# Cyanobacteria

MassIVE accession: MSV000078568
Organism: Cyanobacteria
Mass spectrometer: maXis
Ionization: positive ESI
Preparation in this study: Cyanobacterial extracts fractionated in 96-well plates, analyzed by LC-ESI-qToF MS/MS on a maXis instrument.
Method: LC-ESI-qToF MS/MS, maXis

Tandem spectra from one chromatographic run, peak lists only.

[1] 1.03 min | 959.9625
MZ | rel_int
265.1571 | 1
467.3102 | 1
620.3030 | 1
653.6416 | 1
729.3729 | 1
734.8448 | 1
778.1906 | 1
953.6376 | 1
957.9935 | 2
959.9670 | 100

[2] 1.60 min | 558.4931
MZ | rel_int
444.4770 | 10
445.8460 | 11
519.4907 | 34
528.4948 | 100
528.9921 | 15
529.4897 | 18
531.5063 | 10
536.5197 | 13
537.5028 | 11
539.9883 | 17

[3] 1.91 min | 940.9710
MZ | rel_int
279.2108 | 94
413.2657 | 92
485.5172 | 88
691.7053 | 73
727.1812 | 100
729.2814 | 73
768.5794 | 92

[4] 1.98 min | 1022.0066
MZ | rel_int
444.3341 | 6
528.4905 | 12
554.3531 | 5
557.0089 | 5
558.4890 | 9
943.6074 | 6
943.9937 | 100
944.9876 | 23
945.9749 | 7
946.0090 | 10

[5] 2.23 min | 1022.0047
MZ | rel_int
450.8614 | 4
451.5083 | 5
490.4330 | 4
558.5020 | 7
736.3291 | 4
943.9935 | 100
944.9903 | 18
945.1002 | 4
946.0010 | 12
956.6761 | 5

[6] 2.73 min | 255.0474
MZ | rel_int
103.0751 | 9
167.0106 | 8
178.9478 | 11
198.9321 | 12
200.0359 | 7
211.0583 | 28
213.9206 | 9
236.9410 | 10
253.1039 | 15
255.0479 | 100

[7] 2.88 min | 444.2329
MZ | rel_int
167.1058 | 14
246.1103 | 19
248.1280 | 13
392.2252 | 15
399.7734 | 13
441.1471 | 14
441.2995 | 18
442.2204 | 100
442.2971 | 16
444.2316 | 93

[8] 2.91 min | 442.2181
MZ | rel_int
168.0762 | 10
223.0604 | 11
241.1014 | 11
246.1061 | 19
247.1175 | 11
365.2305 | 9
409.1040 | 9
422.2567 | 17
440.2090 | 8
442.2181 | 100

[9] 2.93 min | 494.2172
MZ | rel_int
241.1075 | 19
356.2256 | 13
384.2156 | 7
398.2333 | 7
399.2255 | 7
429.2549 | 7
435.1704 | 7
491.2548 | 9
492.2377 | 22
494.2159 | 100

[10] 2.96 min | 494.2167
MZ | rel_int
153.0530 | 3
173.1365 | 4
191.1041 | 3
342.2073 | 3
354.2395 | 4
355.2233 | 11
398.2317 | 12
399.2246 | 4
492.2422 | 10
494.2179 | 100

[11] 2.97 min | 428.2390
MZ | rel_int
139.0463 | 14
186.1290 | 14
241.0697 | 15
241.0992 | 15
389.1907 | 19
391.2257 | 14
408.2110 | 17
408.2371 | 15
426.2310 | 16
428.2398 | 100

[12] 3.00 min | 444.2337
MZ | rel_int
237.1080 | 11
246.1080 | 34
247.1153 | 22
275.0587 | 8
304.1537 | 9
334.1606 | 10
365.1722 | 8
441.2912 | 11
442.2175 | 87
444.2349 | 100

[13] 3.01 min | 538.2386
MZ | rel_int
207.1085 | 18
254.1149 | 29
262.1757 | 19
292.1315 | 18
354.1747 | 57
428.2424 | 24
507.5050 | 22
535.2250 | 32
536.2379 | 21
538.2451 | 100

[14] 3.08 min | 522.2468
MZ | rel_int
254.1219 | 12
259.0950 | 8
340.1513 | 12
343.1823 | 8
454.9149 | 8
455.2159 | 8
456.2259 | 10
519.2292 | 10
520.2328 | 8
522.2463 | 100

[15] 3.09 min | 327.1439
MZ | rel_int
114.0565 | 7
141.0650 | 7
213.0757 | 10
223.0959 | 11
225.1075 | 6
287.1217 | 10
293.1724 | 7
311.1906 | 9
325.1674 | 10
327.1435 | 100

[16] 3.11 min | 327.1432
MZ | rel_int
221.2329 | 9
223.0982 | 23
243.0532 | 8
247.0196 | 9
260.1183 | 9
269.0866 | 9
284.1278 | 11
307.1145 | 10
312.1651 | 11
327.1458 | 100

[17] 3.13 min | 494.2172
MZ | rel_int
235.1246 | 5
250.1736 | 6
281.1398 | 7
355.2243 | 12
356.2199 | 6
357.2388 | 8
400.2420 | 11
436.2526 | 9
492.2670 | 20
494.2184 | 100

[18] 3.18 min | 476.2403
MZ | rel_int
257.1132 | 14
263.1286 | 9
322.2529 | 9
327.1920 | 10
335.2602 | 16
412.2429 | 14
413.2517 | 9
473.2343 | 12
474.2482 | 27
476.2438 | 100

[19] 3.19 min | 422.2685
MZ | rel_int
147.0772 | 19
157.0669 | 21
223.0996 | 32
264.1523 | 19
358.2202 | 63
359.2224 | 37
376.2310 | 53
377.2315 | 24
404.2597 | 85
422.2706 | 100

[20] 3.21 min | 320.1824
MZ | rel_int
99.9817 | 8
123.0787 | 9
173.0866 | 9
217.0635 | 8
233.1485 | 8
287.0811 | 7
288.1006 | 8
290.2974 | 8
299.1371 | 7
320.1825 | 100

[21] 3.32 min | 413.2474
MZ | rel_int
246.1102 | 58
260.1376 | 34
327.1606 | 21
343.2230 | 23
357.2077 | 30
365.0931 | 23
369.1655 | 26
410.2299 | 67
411.2300 | 41
413.2491 | 100

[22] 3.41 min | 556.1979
MZ | rel_int
349.2386 | 19
372.1237 | 10
392.2422 | 9
436.2129 | 19
454.2229 | 100
455.2295 | 23
456.2267 | 10
472.2389 | 9
554.1863 | 14
556.2018 | 28

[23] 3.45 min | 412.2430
MZ | rel_int
196.1559 | 2
209.0784 | 3
246.1101 | 3
260.1234 | 3
373.2089 | 3
378.2648 | 4
391.2212 | 3
409.2188 | 6
410.2276 | 29
412.2455 | 100

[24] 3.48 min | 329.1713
MZ | rel_int
109.0670 | 11
148.0496 | 6
159.0638 | 6
159.0889 | 6
163.1101 | 8
177.1270 | 6
248.1200 | 6
253.1385 | 8
327.1599 | 12
329.1712 | 100

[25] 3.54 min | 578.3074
MZ | rel_int
191.1354 | 11
343.1960 | 14
371.2134 | 24
428.2430 | 13
490.2695 | 11
494.2189 | 100
495.2168 | 32
496.2225 | 13
576.2947 | 73
578.3058 | 80

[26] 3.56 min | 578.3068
MZ | rel_int
262.1794 | 14
263.1673 | 20
342.1961 | 17
371.2170 | 18
494.2158 | 100
495.2198 | 49
496.2136 | 16
497.2134 | 14
576.2938 | 40
578.3074 | 34

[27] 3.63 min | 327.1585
MZ | rel_int
142.0929 | 2
174.9931 | 2
252.0947 | 2
256.8893 | 2
297.1488 | 22
298.1487 | 4
303.1406 | 2
306.1457 | 2
325.2262 | 2
327.1599 | 100

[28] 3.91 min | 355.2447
MZ | rel_int
109.0677 | 11
219.1360 | 12
235.0972 | 34
253.1097 | 37
267.1250 | 36
267.1583 | 54
268.1324 | 19
285.1380 | 42
353.2301 | 23
355.2433 | 100

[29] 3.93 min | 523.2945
MZ | rel_int
251.1634 | 52
252.1676 | 11
273.1417 | 50
274.1439 | 11
293.0983 | 11
293.1620 | 19
297.1802 | 12
489.2786 | 11
521.2833 | 17
523.2935 | 100

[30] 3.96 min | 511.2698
MZ | rel_int
251.0721 | 39
252.0740 | 15
269.0815 | 45
283.0962 | 21
301.1082 | 27
479.2432 | 61
480.2466 | 19
508.2643 | 27
509.2755 | 23
511.2712 | 100

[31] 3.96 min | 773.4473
MZ | rel_int
273.1427 | 100
274.1458 | 19
437.1877 | 6
518.2789 | 5
523.2988 | 8
524.2994 | 4
773.4449 | 38

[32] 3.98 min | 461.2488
MZ | rel_int
107.8861 | 7
151.0440 | 7
154.1297 | 7
168.0798 | 7
234.1831 | 8
251.1614 | 7
303.3311 | 7
361.1586 | 15
380.2153 | 7
461.2534 | 100

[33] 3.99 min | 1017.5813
MZ | rel_int
273.1468 | 81
517.2764 | 100
518.2731 | 19
519.2717 | 17
523.2927 | 45
767.4360 | 93
768.4420 | 35
774.4374 | 21
1015.5826 | 14
1017.5887 | 84

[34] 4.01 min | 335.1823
MZ | rel_int
109.0637 | 11
109.1011 | 10
182.1074 | 11
237.1041 | 10
251.1645 | 11
256.1560 | 10
292.1063 | 13
333.2211 | 24
333.2988 | 10
335.1802 | 100

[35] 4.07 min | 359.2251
MZ | rel_int
167.0826 | 46
168.0824 | 48
237.1072 | 46
249.0572 | 44
273.1465 | 100
275.0850 | 47
285.1285 | 43
288.1749 | 46
343.8316 | 48
357.2108 | 59

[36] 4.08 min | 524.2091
MZ | rel_int
273.1415 | 6
293.2283 | 3
313.1774 | 4
390.2608 | 18
391.2661 | 3
412.2452 | 35
413.2522 | 11
507.4873 | 4
522.2725 | 4
524.2108 | 100

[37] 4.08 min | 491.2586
MZ | rel_int
223.0977 | 21
235.0957 | 23
251.1632 | 54
252.1668 | 22
253.1095 | 38
267.1265 | 65
285.1355 | 49
303.1485 | 31
333.2282 | 15
491.2572 | 100

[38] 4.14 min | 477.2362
MZ | rel_int
228.1036 | 9
251.1611 | 100
252.1625 | 13
273.1397 | 13
315.1013 | 6
344.1970 | 7
455.2190 | 7
461.2523 | 8
475.2638 | 20
477.2367 | 25

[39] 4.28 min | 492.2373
MZ | rel_int
184.1059 | 11
202.1212 | 17
244.1373 | 9
258.1541 | 22
267.1523 | 12
287.1641 | 10
288.9150 | 9
351.6745 | 9
357.2011 | 12
492.2398 | 100

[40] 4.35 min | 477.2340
MZ | rel_int
251.1646 | 3
290.1233 | 3
329.1860 | 3
475.2664 | 59
477.2364 | 100

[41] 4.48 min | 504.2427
MZ | rel_int
181.0915 | 6
307.2240 | 6
336.2570 | 4
392.2808 | 8
393.2804 | 5
431.1916 | 6
433.1898 | 3
502.2298 | 6
502.2760 | 6
504.2441 | 100

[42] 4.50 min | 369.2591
MZ | rel_int
244.1809 | 11
267.1551 | 17
269.2243 | 21
285.0646 | 13
295.1826 | 34
296.1951 | 11
349.1478 | 11
349.1614 | 12
367.2420 | 14
369.2629 | 100

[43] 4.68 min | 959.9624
MZ | rel_int
216.1674 | 10
241.1455 | 9
507.2050 | 10
537.3010 | 9
561.3059 | 10
752.4575 | 9
766.2906 | 11
767.0555 | 12
958.0087 | 10
959.9663 | 100

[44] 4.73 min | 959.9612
MZ | rel_int
210.1084 | 9
211.1136 | 8
407.0774 | 8
586.2111 | 9
829.3876 | 9
861.2383 | 8
884.4247 | 8
891.7920 | 9
957.9888 | 15
959.9606 | 100

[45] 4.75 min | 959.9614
MZ | rel_int
225.1044 | 7
410.2080 | 7
699.6848 | 7
736.3016 | 6
804.8147 | 7
815.8920 | 7
864.4309 | 8
898.0206 | 7
957.9742 | 13
959.9658 | 100

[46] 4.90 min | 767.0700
MZ | rel_int
226.9568 | 8
295.1687 | 10
598.8862 | 8
625.1240 | 25
653.7224 | 8
685.1451 | 61
686.1490 | 22
765.0732 | 73
765.1424 | 11
767.0701 | 100

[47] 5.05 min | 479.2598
MZ | rel_int
253.0669 | 3
259.1313 | 13
260.1365 | 3
281.2598 | 3
341.2011 | 3
359.2194 | 67
360.2209 | 15
361.2242 | 3
477.2539 | 4
479.2599 | 100

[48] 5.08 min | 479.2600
MZ | rel_int
253.0701 | 4
259.1297 | 5
260.1343 | 4
267.9712 | 3
359.2193 | 55
360.2210 | 17
361.2225 | 7
471.7133 | 3
477.2303 | 3
479.2610 | 100

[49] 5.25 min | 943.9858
MZ | rel_int
140.0126 | 5
181.1284 | 6
275.1313 | 6
345.0582 | 5
345.1913 | 5
493.2711 | 5
594.1659 | 5
730.7491 | 5
941.5295 | 9
943.9921 | 100

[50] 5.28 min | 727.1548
MZ | rel_int
207.1358 | 5
240.1451 | 6
277.1609 | 13
421.1814 | 6
454.2275 | 5
599.2411 | 13
600.2633 | 5
601.2639 | 5
667.1308 | 5
727.1586 | 100

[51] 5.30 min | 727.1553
MZ | rel_int
197.0993 | 5
197.1328 | 5
239.1436 | 8
295.1658 | 11
355.1857 | 5
410.2274 | 6
461.2752 | 5
539.2208 | 7
599.2458 | 9
727.1581 | 100

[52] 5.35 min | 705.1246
MZ | rel_int
223.1437 | 16
242.1047 | 11
288.9054 | 10
390.3057 | 14
410.2314 | 60
430.9233 | 11
567.9512 | 11
669.1407 | 13
703.4417 | 12
705.1227 | 100

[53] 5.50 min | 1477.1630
MZ | rel_int
609.1308 | 24
610.1357 | 12
669.1511 | 86
670.1542 | 27
671.1553 | 8
749.0800 | 92
750.0841 | 34
751.0764 | 100
752.0800 | 24
1477.1656 | 9

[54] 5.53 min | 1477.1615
MZ | rel_int
609.1301 | 18
610.1385 | 8
669.1527 | 93
670.1545 | 29
671.1570 | 8
749.0778 | 100
750.0810 | 35
751.0760 | 92
752.0758 | 30
1477.1615 | 8

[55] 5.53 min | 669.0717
MZ | rel_int
184.9464 | 18
187.0111 | 24
189.0092 | 26
223.1483 | 100
321.0862 | 26
323.0805 | 27
365.0952 | 23
407.0869 | 20
487.0100 | 22
507.0231 | 30

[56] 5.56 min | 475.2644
MZ | rel_int
151.1125 | 10
175.1142 | 8
191.0710 | 7
215.0628 | 10
220.0592 | 10
321.1283 | 7
341.2122 | 10
410.2314 | 9
450.2992 | 7
475.2653 | 100

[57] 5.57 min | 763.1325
MZ | rel_int
223.1469 | 71
227.1451 | 32
239.1456 | 30
241.1599 | 47
283.1660 | 35
425.0935 | 47
485.1179 | 59
527.1227 | 43
539.2319 | 33
763.1339 | 100

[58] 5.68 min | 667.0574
MZ | rel_int
223.1481 | 22
279.1737 | 30
363.0577 | 17
405.0693 | 20
484.9951 | 57
486.9957 | 100
503.0063 | 34
505.0062 | 38
545.0128 | 25
547.0131 | 33

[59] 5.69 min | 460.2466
MZ | rel_int
114.9467 | 3
134.0595 | 4
226.1717 | 4
254.0196 | 4
255.1566 | 3
267.1734 | 4
268.1685 | 5
336.2309 | 11
352.2212 | 4
460.2477 | 100

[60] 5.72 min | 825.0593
MZ | rel_int
235.1474 | 43
239.1413 | 46
253.1584 | 40
281.1562 | 27
423.0777 | 41
483.1007 | 35
543.1204 | 37
743.1295 | 33
823.0552 | 28
825.0609 | 100

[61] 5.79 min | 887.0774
MZ | rel_int
295.1680 | 30
296.1808 | 32
539.2222 | 26
667.1328 | 23
727.1616 | 40
728.1591 | 26
807.0865 | 100
808.0831 | 26
809.0836 | 99
810.0839 | 38

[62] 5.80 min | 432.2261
MZ | rel_int
226.9579 | 1
432.2285 | 100

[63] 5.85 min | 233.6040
MZ | rel_int
109.0990 | 82
131.0074 | 62
135.0108 | 74
183.0326 | 61
194.1206 | 68
209.0870 | 100
219.0915 | 67
226.0431 | 67
226.1035 | 79
228.8739 | 72

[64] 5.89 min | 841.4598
MZ | rel_int
432.2273 | 100
433.2296 | 21
434.2257 | 28
435.2262 | 7

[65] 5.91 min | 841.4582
MZ | rel_int
432.2265 | 100
433.2303 | 25
434.2243 | 36
435.2268 | 6

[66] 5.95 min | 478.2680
MZ | rel_int
168.0850 | 12
278.1674 | 9
300.0605 | 10
354.2549 | 10
377.0433 | 12
423.0788 | 14
426.2495 | 9
475.2588 | 13
475.3210 | 9
478.2655 | 100

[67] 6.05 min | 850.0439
MZ | rel_int
239.1441 | 29
295.1664 | 28
355.1885 | 16
539.2203 | 25
667.1387 | 32
727.1548 | 22
807.0841 | 86
808.0856 | 33
809.0790 | 100
810.0818 | 23

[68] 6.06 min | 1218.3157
MZ | rel_int
432.2267 | 100
433.2287 | 27
434.2242 | 41
435.2286 | 10

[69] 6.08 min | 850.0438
MZ | rel_int
278.1633 | 22
295.1690 | 23
313.1798 | 18
539.2285 | 19
667.1369 | 20
727.1586 | 24
807.0849 | 60
808.0872 | 31
809.0809 | 100
810.0864 | 25

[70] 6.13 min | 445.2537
MZ | rel_int
140.0063 | 4
152.1050 | 4
237.1162 | 4
253.1099 | 4
294.0466 | 4
319.0994 | 4
365.0161 | 4
403.1738 | 4
442.3021 | 15
445.2560 | 100

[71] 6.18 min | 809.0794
MZ | rel_int
295.1696 | 10
423.0821 | 9
539.2144 | 10
607.1259 | 9
608.1157 | 8
667.1332 | 15
727.1592 | 65
728.1610 | 16
807.0851 | 80
809.0853 | 100

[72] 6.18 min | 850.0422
MZ | rel_int
239.1412 | 20
267.1732 | 22
539.2282 | 22
667.1376 | 20
807.0827 | 100
808.0055 | 30
808.0895 | 27
809.0838 | 95
810.0959 | 24
850.0511 | 22

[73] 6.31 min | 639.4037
MZ | rel_int
183.1105 | 16
192.9242 | 12
192.9851 | 12
222.1396 | 11
251.1734 | 11
402.8474 | 11
557.2994 | 11
576.8270 | 11
632.1516 | 12
639.4093 | 100

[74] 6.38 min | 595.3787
MZ | rel_int
185.0794 | 9
197.1188 | 9
259.1144 | 9
315.2242 | 9
316.9449 | 9
318.2325 | 9
339.1639 | 10
363.1703 | 13
378.2246 | 8
595.3797 | 100

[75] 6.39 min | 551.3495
MZ | rel_int
127.0440 | 9
186.0908 | 9
209.1516 | 10
270.8723 | 8
293.0952 | 10
297.1472 | 8
321.1671 | 8
465.2481 | 11
513.0761 | 9
551.3531 | 100

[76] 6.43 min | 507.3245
MZ | rel_int
133.0589 | 9
183.1133 | 9
191.1507 | 9
193.1272 | 8
227.1006 | 9
238.0858 | 8
255.0549 | 9
271.1639 | 8
459.5069 | 10
507.3265 | 100

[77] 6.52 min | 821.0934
MZ | rel_int
193.1401 | 9
221.1885 | 9
364.2858 | 32
365.2816 | 18
479.2612 | 100
480.2651 | 20
481.2668 | 29
493.2179 | 13
654.5724 | 9
821.0904 | 10

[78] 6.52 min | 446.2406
MZ | rel_int
153.0517 | 6
163.1465 | 6
206.0543 | 6
230.1555 | 7
259.1305 | 6
323.1587 | 7
378.2423 | 9
379.2698 | 6
444.3332 | 6
446.2418 | 100

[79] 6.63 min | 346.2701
MZ | rel_int
120.0949 | 3
147.0637 | 5
184.2086 | 3
264.1693 | 3
267.1248 | 3
279.1973 | 3
302.2575 | 5
303.2743 | 4
325.3452 | 4
346.2714 | 100

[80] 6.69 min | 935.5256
MZ | rel_int
133.0704 | 5
341.2131 | 6
359.2286 | 6
417.1263 | 5
461.2453 | 7
462.2515 | 5
467.2439 | 7
479.2612 | 100
480.2646 | 38
481.2585 | 10

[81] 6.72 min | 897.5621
MZ | rel_int
341.2098 | 10
379.1733 | 5
441.2928 | 10
461.2500 | 16
462.2509 | 7
479.2602 | 100
480.2648 | 21
481.2728 | 5

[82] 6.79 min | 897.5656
MZ | rel_int
341.2124 | 13
342.2122 | 15
378.2190 | 9
441.2967 | 12
442.2965 | 11
461.2557 | 25
479.2621 | 100
480.2648 | 32
481.2715 | 21
815.3062 | 8

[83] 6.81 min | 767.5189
MZ | rel_int
227.1488 | 12
311.2545 | 100
312.2586 | 24
341.2050 | 14
346.2630 | 11
355.2832 | 17
461.2428 | 16
478.6557 | 11
479.2589 | 72
480.2615 | 32

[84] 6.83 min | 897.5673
MZ | rel_int
149.0545 | 9
341.2041 | 9
403.4153 | 9
461.2560 | 21
462.2569 | 23
479.2603 | 100
480.2640 | 31
627.2473 | 10
642.8113 | 11
816.7679 | 10

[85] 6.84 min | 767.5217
MZ | rel_int
253.0646 | 10
311.2550 | 59
312.2606 | 24
341.2064 | 25
355.2814 | 20
461.2497 | 29
462.2474 | 9
479.2606 | 100
480.2620 | 11
481.2650 | 8

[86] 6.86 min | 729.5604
MZ | rel_int
128.8429 | 6
136.9558 | 7
257.0679 | 6
311.2534 | 100
311.3251 | 6
312.2589 | 22
313.2585 | 11
441.3021 | 14
442.3016 | 10
644.8212 | 6

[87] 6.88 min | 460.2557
MZ | rel_int
172.0747 | 5
219.1017 | 6
236.2926 | 7
311.2580 | 7
348.9104 | 5
368.8902 | 5
400.0361 | 6
457.2613 | 8
457.3805 | 6
460.2604 | 100

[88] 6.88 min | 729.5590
MZ | rel_int
136.9582 | 7
206.1572 | 4
311.2561 | 100
312.2588 | 19
313.2683 | 7
355.3122 | 4
384.1766 | 5
441.3004 | 11
442.2940 | 8
727.3989 | 4

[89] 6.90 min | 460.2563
MZ | rel_int
151.8965 | 3
211.1339 | 3
311.2570 | 3
326.3763 | 3
332.1333 | 3
366.6838 | 3
393.7194 | 3
404.2432 | 3
457.2846 | 4
460.2574 | 100

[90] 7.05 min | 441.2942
MZ | rel_int
121.1004 | 5
179.1078 | 5
213.0731 | 6
221.1903 | 90
222.1952 | 20
277.2231 | 5
319.2263 | 16
408.2590 | 5
439.2705 | 20
441.2979 | 100

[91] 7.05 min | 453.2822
MZ | rel_int
123.0799 | 13
205.1724 | 6
209.1171 | 6
217.0283 | 6
221.1893 | 100
222.1923 | 26
259.2052 | 6
319.2288 | 10
320.2295 | 9
453.2865 | 22

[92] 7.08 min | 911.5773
MZ | rel_int
341.2094 | 16
393.1877 | 8
441.2987 | 6
475.2660 | 30
476.2615 | 8
491.3635 | 5
493.2766 | 100
494.2784 | 38
668.7341 | 5
670.2689 | 5

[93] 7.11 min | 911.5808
MZ | rel_int
226.9510 | 6
288.9175 | 5
441.2931 | 10
475.2635 | 25
476.2721 | 6
477.2702 | 8
493.2747 | 100
494.2788 | 31
495.2686 | 8
826.7644 | 4

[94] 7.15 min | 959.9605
MZ | rel_int
194.8728 | 9
303.2547 | 10
479.2608 | 9
541.3593 | 9
735.8207 | 10
758.8204 | 10
773.1876 | 9
825.3568 | 9
958.0250 | 10
959.9668 | 100

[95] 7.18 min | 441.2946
MZ | rel_int
221.1908 | 9
222.1919 | 24
315.1863 | 9
353.3302 | 11
370.3041 | 9
398.9779 | 9
414.9059 | 9
421.9741 | 9
439.2768 | 26
441.2966 | 100

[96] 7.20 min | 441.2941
MZ | rel_int
157.1018 | 5
221.1893 | 11
255.0009 | 4
316.1552 | 5
319.3841 | 5
331.2017 | 4
378.1301 | 5
439.2830 | 6
439.7639 | 6
441.2961 | 100

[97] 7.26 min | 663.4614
MZ | rel_int
311.2543 | 13
345.2360 | 10
346.2323 | 8
369.3128 | 7
373.2287 | 10
374.2251 | 6
376.3189 | 100
377.3214 | 31
391.2308 | 8
663.4690 | 22

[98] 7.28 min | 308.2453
MZ | rel_int
164.1128 | 12
173.1195 | 7
182.1233 | 4
192.1426 | 4
201.1304 | 6
210.1391 | 9
253.1845 | 4
289.8768 | 3
300.2326 | 3
308.2468 | 100

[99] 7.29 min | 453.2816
MZ | rel_int
164.1140 | 12
221.1904 | 16
308.2456 | 100
308.7477 | 29
309.2495 | 13
310.2431 | 7
319.2257 | 6
327.2174 | 7
373.2317 | 8
453.2816 | 7

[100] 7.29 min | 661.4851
MZ | rel_int
271.1936 | 7
311.2518 | 5
327.2180 | 13
345.2291 | 24
346.2360 | 8
373.2246 | 53
374.2279 | 15
376.3174 | 100
377.3190 | 21
661.4841 | 8
